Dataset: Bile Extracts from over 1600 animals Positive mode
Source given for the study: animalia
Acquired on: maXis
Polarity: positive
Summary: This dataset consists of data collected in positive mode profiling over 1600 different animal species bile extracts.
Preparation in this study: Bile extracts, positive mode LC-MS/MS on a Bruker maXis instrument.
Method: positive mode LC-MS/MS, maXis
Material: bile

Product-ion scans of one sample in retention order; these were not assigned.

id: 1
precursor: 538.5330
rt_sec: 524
peak_mz: [185.1558,200.9229,200.9505,211.1085,216.9242,224.2267,236.1983,236.2411,237.2436,240.2679,252.2691,263.2427,264.2203,264.2704,265.2428,265.2676,266.2791,282.2727,284.2474,284.2935,296.2994,301.7871,311.2774,327.0585,499.2788,536.4009,536.5220,538.5316]
i: [1,2,8,2,2,2,2,3,3,4,2,2,4,19,3,4,2,9,2,6,2,1,2,2,3,4,7,100]

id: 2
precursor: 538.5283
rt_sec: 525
peak_mz: [95.0884,135.0048,135.1201,184.8883,200.9513,216.9268,236.2412,237.2428,240.2586,252.2606,254.2421,254.2761,262.2354,264.2670,265.2731,266.2893,282.2790,283.2879,284.2855,286.9901,381.7968,391.2224,490.3697,499.2618,536.4003,536.4890,536.5541,538.5298]
i: [1,1,1,1,6,1,1,2,1,1,1,1,1,13,3,1,2,2,2,1,1,1,1,1,3,2,2,100]

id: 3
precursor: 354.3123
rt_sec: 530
peak_mz: [102.0900,144.0852,158.9692,159.1208,226.9484,354.3146]
i: [3,10,3,3,2,100]

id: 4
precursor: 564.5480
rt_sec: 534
peak_mz: [96.0723,109.1016,134.1074,135.0038,158.9643,182.1584,184.8887,200.9553,226.9504,229.1332,236.2374,252.2675,264.2020,264.2673,265.2673,280.2791,282.2736,284.2612,284.2967,324.9045,429.3307,448.7028,548.5229,561.5097,562.4175,562.4797,562.5533,564.5500]
i: [2,2,1,2,9,2,1,3,11,1,2,3,2,50,9,1,6,2,1,1,1,1,1,1,4,3,4,100]

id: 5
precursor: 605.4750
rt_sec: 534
peak_mz: [135.0027,135.1140,179.1749,200.9517,206.1741,208.8959,209.1092,241.0622,244.8423,283.2538,288.1755,293.1501,293.2008,296.9377,313.2644,321.1875,334.8083,349.2339,350.2332,545.3834,602.4732,602.5423,603.3752,603.4577,605.4676]
i: [14,10,5,23,5,5,9,7,5,5,5,5,14,5,5,5,5,8,5,5,6,7,13,26,100]

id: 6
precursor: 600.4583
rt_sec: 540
peak_mz: [134.9904,158.9595,162.0398,188.1181,190.9240,200.9500,226.9443,229.0664,249.1776,291.2091,319.2148,326.9030,337.2987,357.2178,369.2031,385.1983,532.3464,532.4044,532.4700,533.4192,533.4735,534.4455,534.4802,550.5462,555.5596,572.4559,580.4355,597.4681]
i: [10,8,4,5,13,21,9,10,4,5,5,5,4,4,5,5,8,17,100,7,35,5,10,5,4,5,4,4]

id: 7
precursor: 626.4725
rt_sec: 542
peak_mz: [158.9695,200.9530,218.9128,226.9490,229.1606,252.8790,319.2218,558.2993,558.3940,558.4843,559.4881,560.4937,623.0255,624.0469,624.5386]
i: [5,3,3,6,2,2,4,2,10,100,33,6,10,3,2]

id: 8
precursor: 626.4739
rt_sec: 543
peak_mz: [109.1030,135.0027,146.9801,158.9606,200.9447,216.9169,218.9207,226.9520,281.2017,312.9367,325.1992,343.2056,421.2140,421.2519,422.2348,445.3664,477.0002,541.0009,558.3593,558.4830,559.4003,559.4894,560.4933,622.9137,623.0325,624.0068,624.0457,624.5331]
i: [2,3,2,4,3,8,6,8,2,3,3,3,5,3,3,2,2,4,4,100,6,31,12,4,8,3,4,3]

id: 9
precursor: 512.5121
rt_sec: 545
peak_mz: [175.0319,216.9241,224.2387,228.2341,236.2372,237.2316,239.2632,242.8523,254.2458,255.2318,255.2495,256.2225,256.2625,257.2672,264.2697,266.2793,267.2822,283.2502,284.2783,494.4956,495.4812,510.2772,510.5019,512.5164]
i: [2,3,9,7,30,3,2,3,6,2,2,3,4,3,10,6,3,2,5,11,3,3,3,100]

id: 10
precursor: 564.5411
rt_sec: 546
peak_mz: [109.0991,121.1013,158.9595,216.9174,226.9527,236.2399,250.2503,252.2699,262.2509,263.2496,264.2677,265.2694,266.2824,280.2617,281.2668,282.2329,282.2743,283.2493,562.4304,562.4775,562.5218,562.5669]
i: [2,4,9,2,18,3,16,8,100,20,35,9,3,13,3,3,13,3,3,2,3,3]

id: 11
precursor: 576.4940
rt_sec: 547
peak_mz: [135.0010,162.0530,174.9692,175.1299,176.0465,177.0364,211.0568,216.9128,226.2613,234.9538,264.2443,321.2295,459.2328,558.4718,560.5370,574.3978,576.4917]
i: [5,2,2,2,4,2,13,3,2,2,3,3,2,3,3,4,100]

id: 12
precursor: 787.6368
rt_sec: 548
peak_mz: [125.0032,135.0036,158.9618,184.0713,184.8952,185.0738,200.9572,216.9199,218.9231,226.9405,244.9710,310.9175,378.9221,380.9552,405.2524,405.3113,406.2348,406.3076,407.3146,423.2636,423.3285,424.2892,446.3229,446.3552,546.4739,749.5204,785.4600,785.5566]
i: [3,4,7,100,4,10,3,5,3,8,4,3,3,3,6,44,6,15,3,4,9,3,4,3,4,3,3,5]

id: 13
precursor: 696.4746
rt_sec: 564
peak_mz: [112.0826,123.1175,135.1227,149.1384,236.1388,262.2573,418.3017,459.2811,560.3903,560.4991,561.4100,561.5032,562.5049]
i: [3,3,4,4,3,3,3,3,13,100,5,44,13]

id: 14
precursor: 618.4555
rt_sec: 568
peak_mz: [99.9876,222.0160,224.1271,251.0864,269.9958,289.9449,309.2745,312.9427,325.1863,393.9541,413.9733,435.2459,455.9722,476.0008,477.9356,477.9762,494.0519,539.9997,540.9971,558.0186,560.3643,560.4988,561.4272,561.4958,562.4874,615.5344,615.5833,616.4534]
i: [3,2,2,2,2,3,2,4,3,3,6,2,5,4,2,5,3,12,3,7,7,100,5,37,5,3,3,3]

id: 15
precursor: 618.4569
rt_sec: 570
peak_mz: [103.0095,103.0550,164.9211,219.1709,248.9808,268.9233,269.9334,331.9065,331.9511,354.9337,371.9662,413.9774,415.9804,471.2878,476.0056,477.9409,477.9704,539.9922,557.8074,557.9885,558.0310,560.3980,560.4955,561.3649,561.4038,561.4999,616.4975,616.5790]
i: [5,5,5,6,5,5,5,5,6,5,5,9,4,4,9,7,6,29,4,7,8,9,100,5,6,32,5,5]

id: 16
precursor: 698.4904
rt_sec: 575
peak_mz: [205.0502,226.9559,421.2213,560.4959,561.5005,562.3478,562.5146,563.5189,564.5192,633.5048,645.3804]
i: [4,3,2,29,11,3,100,37,7,2,5]

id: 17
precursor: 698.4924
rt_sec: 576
peak_mz: [226.9523,264.2636,421.2336,560.4985,561.4988,562.5140,563.4064,563.5191,564.5195,574.5079,633.5084,645.3665,646.3621]
i: [4,3,3,27,12,100,4,39,11,2,3,18,5]

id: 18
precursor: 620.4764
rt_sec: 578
peak_mz: [114.0575,253.1011,289.9348,331.9487,334.9408,351.9595,393.9597,413.9773,415.9794,416.9548,421.2294,455.9657,455.9942,475.9448,475.9828,477.9823,540.0054,540.9957,558.0251,560.4901,561.4855,562.4007,562.5195,563.5020,602.0129,617.5347,618.5355,618.6472]
i: [12,34,17,21,12,20,22,26,12,11,22,14,18,11,23,40,66,11,30,32,24,13,100,26,10,25,10,11]

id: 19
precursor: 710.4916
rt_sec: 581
peak_mz: [574.5114,575.5160,576.5230]
i: [100,32,13]

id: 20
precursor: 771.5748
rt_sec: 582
peak_mz: [148.9328,158.9679,200.9502,206.8871,216.9253,218.9222,226.9508,232.0580,232.8916,301.1920,377.2751,398.8807,400.2941,421.2368,430.9058,446.3796,461.2926,560.5183,574.4416,574.5123,575.5112,576.5148,588.4677,633.5479,639.4635,771.5713]
i: [2,6,3,2,15,8,13,1,2,1,2,1,1,3,2,1,2,2,2,5,3,3,2,1,2,100]

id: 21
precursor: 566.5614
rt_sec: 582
peak_mz: [122.1069,158.9647,226.9503,227.9587,237.1137,262.2524,263.2745,264.2627,265.2083,265.2589,266.2779,280.2460,280.2703,282.2769,284.2889,285.3032,294.9417,300.2747,302.2768,530.5305,531.5323,548.5137,549.5380,563.3632,563.5150,564.4514,564.5367,566.5654]
i: [1,11,29,2,2,3,2,7,1,3,3,2,3,6,4,3,2,2,2,2,2,7,6,2,7,2,13,100]

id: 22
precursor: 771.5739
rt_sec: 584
peak_mz: [127.0924,135.0029,158.9637,200.9434,216.9049,216.9249,218.9216,226.9469,227.9543,229.1965,294.9343,298.0184,303.1165,304.9042,309.2791,321.1566,334.9871,362.9220,368.2398,560.5074,574.4272,574.5023,575.4509,575.5102,639.5101,768.5378,768.6008,771.5748]
i: [2,2,5,2,4,7,3,22,2,1,3,2,1,2,2,2,2,3,2,2,2,3,2,2,3,2,2,100]

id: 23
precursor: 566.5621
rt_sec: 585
peak_mz: [134.9692,151.1553,158.9191,158.9390,158.9628,226.9508,227.9544,262.2520,263.2565,264.2612,265.2699,266.2826,282.2192,282.2792,284.2957,285.2919,294.9373,362.9336,421.1930,421.2380,548.4771,548.5368,550.5449,563.5116,564.4889,564.5305,564.5588,566.5616]
i: [3,2,5,5,18,63,3,3,2,9,4,4,2,10,8,3,3,2,2,3,3,4,2,4,5,14,14,100]

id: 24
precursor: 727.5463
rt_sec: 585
peak_mz: [135.0032,140.0630,158.9586,190.9289,206.8961,216.9225,218.9247,226.9533,270.9821,299.1986,330.9371,377.2633,560.4818,575.4861,575.5191,588.5244,589.5302,600.5308,659.5179,660.5107,661.5286,685.3741,685.4388,725.3746,725.4282,725.4925,725.6044,727.5462]
i: [2,2,2,2,1,4,1,6,3,2,2,2,2,2,2,5,3,4,3,2,3,2,3,2,2,5,1,100]

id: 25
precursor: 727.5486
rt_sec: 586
peak_mz: [135.0057,136.0008,158.9646,200.9532,216.9228,218.9169,226.9513,260.9419,301.2100,318.9020,386.8482,388.9743,421.1853,447.2508,447.2863,560.4894,588.5242,589.5101,590.5510,658.5737,659.5297,660.5349,661.5303,685.4471,686.4087,686.4543,725.4957,727.5491]
i: [1,1,2,1,3,2,3,1,2,1,2,1,2,1,2,2,2,1,1,1,2,2,2,3,1,2,1,100]

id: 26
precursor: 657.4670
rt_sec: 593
peak_mz: [148.1071,219.0584,226.9426,327.2144,372.3577,587.4206,588.3600,588.4203,588.5275,589.4753,589.5287,590.3328,590.4851,591.3834,591.4331,591.4868,591.5510,655.5504]
i: [2,3,3,3,2,5,4,10,100,60,55,3,36,3,3,8,4,4]

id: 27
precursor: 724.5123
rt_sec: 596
peak_mz: [588.3942,588.5306,589.5348,590.5356,685.4344,686.2839,686.4387,687.4411]
i: [2,37,17,3,100,2,31,5]

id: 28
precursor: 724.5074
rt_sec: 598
peak_mz: [588.5319,589.5347,590.5413,685.2545,685.4349,686.4395,687.4323,687.4739]
i: [90,40,8,3,100,36,4,2]

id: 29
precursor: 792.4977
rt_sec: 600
peak_mz: [158.9631,159.9469,176.9781,184.0708,225.1094,226.9511,227.9586,588.4241,588.5338,589.4607,589.5463,590.4525,590.5018,615.4993,663.4702,789.5790,790.6031]
i: [100,4,5,5,8,96,6,9,79,8,26,4,4,4,4,5,7]

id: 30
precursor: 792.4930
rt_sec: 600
peak_mz: [158.9630,184.0766,184.8952,225.1060,226.9507,227.1267,341.3062,369.3505,548.6747,588.5363,589.4446,589.5388,590.5037,590.5579,591.5074,790.5125]
i: [100,5,3,4,58,3,3,3,3,54,5,29,4,3,4,3]

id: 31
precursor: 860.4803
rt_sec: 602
peak_mz: [158.9633,226.9513,227.9551,294.9370,588.5364,589.5399,590.5420]
i: [36,100,4,8,19,6,2]

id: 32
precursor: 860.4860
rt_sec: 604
peak_mz: [158.9617,198.1287,199.1208,216.9112,226.9509,227.9542,294.9341,588.4249,588.5272,589.5231]
i: [36,3,2,4,100,6,6,3,12,7]

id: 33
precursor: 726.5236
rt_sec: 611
peak_mz: [588.4418,588.5281,589.5369,590.3440,590.4219,590.5444,591.5507,592.5552,685.4321,686.4410]
i: [2,10,5,2,6,100,44,7,18,12]

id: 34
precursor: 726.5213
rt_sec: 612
peak_mz: [588.5342,589.4937,589.5342,590.5468,591.5515,592.5569,685.4232,686.4338,687.4474]
i: [12,2,4,100,32,7,13,8,2]

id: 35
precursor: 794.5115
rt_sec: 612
peak_mz: [123.1237,158.9635,159.9553,216.1284,216.8990,226.9500,227.9458,327.2248,421.2354,534.2692,588.5251,590.4329,590.5472,591.5298,591.5638,592.5457,791.5096]
i: [3,100,4,3,3,55,6,3,3,3,7,4,54,12,12,3,3]

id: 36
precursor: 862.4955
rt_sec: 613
peak_mz: [158.9639,216.9221,226.9517,227.9564,228.9554,294.9313,590.5026,590.5452,591.5195,591.5683]
i: [47,2,100,3,4,7,5,12,3,2]

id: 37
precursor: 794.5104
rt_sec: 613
peak_mz: [115.9688,158.9643,160.9366,160.9738,216.9123,226.9503,227.9319,227.9572,257.2034,328.0095,362.9171,369.3289,466.1766,588.5356,589.5399,590.4487,590.5499,591.5570,592.4576,592.5588,593.5462,660.5862]
i: [4,100,3,3,7,62,4,5,3,3,4,3,3,5,5,4,44,22,3,7,5,9]

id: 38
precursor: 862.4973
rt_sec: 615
peak_mz: [158.9622,216.9250,218.9172,226.9494,227.9427,294.9374,588.5386,590.5477,591.5471,860.6207]
i: [38,5,3,100,5,6,4,10,5,3]

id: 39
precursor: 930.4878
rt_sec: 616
peak_mz: [135.0023,158.9648,160.9609,216.9224,218.9008,226.9503,228.9550,294.9284,323.1113,352.9031,362.8867,362.9226,590.5435,591.5526,602.5565,927.6754]
i: [2,29,2,11,2,100,3,5,2,3,3,2,5,2,3,2]

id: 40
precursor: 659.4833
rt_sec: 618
peak_mz: [158.9664,301.2115,588.3408,588.4490,588.5417,589.4598,589.4974,589.5462,590.4385,590.5428,591.3242,591.4916,592.3403,592.4976,593.4857,602.5302,603.5286,638.5389]
i: [2,2,2,2,11,4,4,5,5,46,3,100,3,39,11,6,2,2]

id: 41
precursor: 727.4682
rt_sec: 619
peak_mz: [135.0005,158.9584,162.0600,301.1736,301.2167,421.2412,588.5391,589.4964,589.5396,590.4886,590.5472,591.3954,591.4951,592.3829,592.5005,593.5041,594.4832,602.5275,659.5854,685.3286,685.4343,686.3314,686.4364,725.4770,725.5975]
i: [8,7,3,3,3,4,10,3,8,14,33,12,100,3,20,5,3,6,3,3,22,3,15,3,3]

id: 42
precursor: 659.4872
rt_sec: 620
peak_mz: [97.0406,335.2541,588.4570,588.5096,589.5145,590.4117,590.4548,590.5070,591.3430,591.4922,592.5029,593.4953,656.5200,656.5740,657.5959]
i: [4,5,4,4,6,4,3,14,3,100,48,4,4,6,4]

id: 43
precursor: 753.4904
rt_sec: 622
peak_mz: [135.0056,158.9650,617.2779,617.3580,617.4265,617.5150,618.3647,618.5150,619.5229,620.5214]
i: [4,4,2,3,10,100,3,37,10,2]

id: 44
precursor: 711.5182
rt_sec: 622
peak_mz: [327.1998,369.3494,643.5266,644.5317,645.5347]
i: [5,2,100,40,11]

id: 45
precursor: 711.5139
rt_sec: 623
peak_mz: [327.1903,327.2320,643.5269,644.3997,644.5314,645.5246]
i: [3,5,100,2,47,11]

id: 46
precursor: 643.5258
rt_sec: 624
peak_mz: [221.0298,252.2688,264.2668,265.2656,283.2556,284.2709,588.3769,641.5060,643.5259]
i: [6,7,29,7,7,7,6,13,100]

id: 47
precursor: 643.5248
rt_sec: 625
peak_mz: [242.2749,262.2491,264.2668,338.1517,641.5266,643.5293]
i: [5,18,19,5,7,100]

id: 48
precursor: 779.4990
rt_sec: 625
peak_mz: [114.0622,135.0095,158.9632,205.0412,294.1871,327.2128,421.2234,499.2989,525.3197,643.4360,643.5255,644.5284,645.4307,645.5289,646.5416,777.5394]
i: [3,2,4,4,2,5,3,4,4,14,100,43,3,13,3,2]

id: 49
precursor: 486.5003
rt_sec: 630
peak_mz: [173.1234,239.1855,321.1403,421.1939,421.2285,484.4787,486.5037]
i: [4,4,12,5,12,4,100]

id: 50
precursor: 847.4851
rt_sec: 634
peak_mz: [135.0021,158.9645,172.0407,213.0134,216.9230,226.9497,227.9420,267.1107,314.9813,500.2934,643.5417,644.5243,644.5639,844.6417,845.4370,845.6198]
i: [7,100,5,6,7,85,5,10,10,5,16,7,8,6,6,11]

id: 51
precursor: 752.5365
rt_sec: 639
peak_mz: [369.3509,616.5628,617.5657,618.4910,618.5637]
i: [2,100,33,2,10]
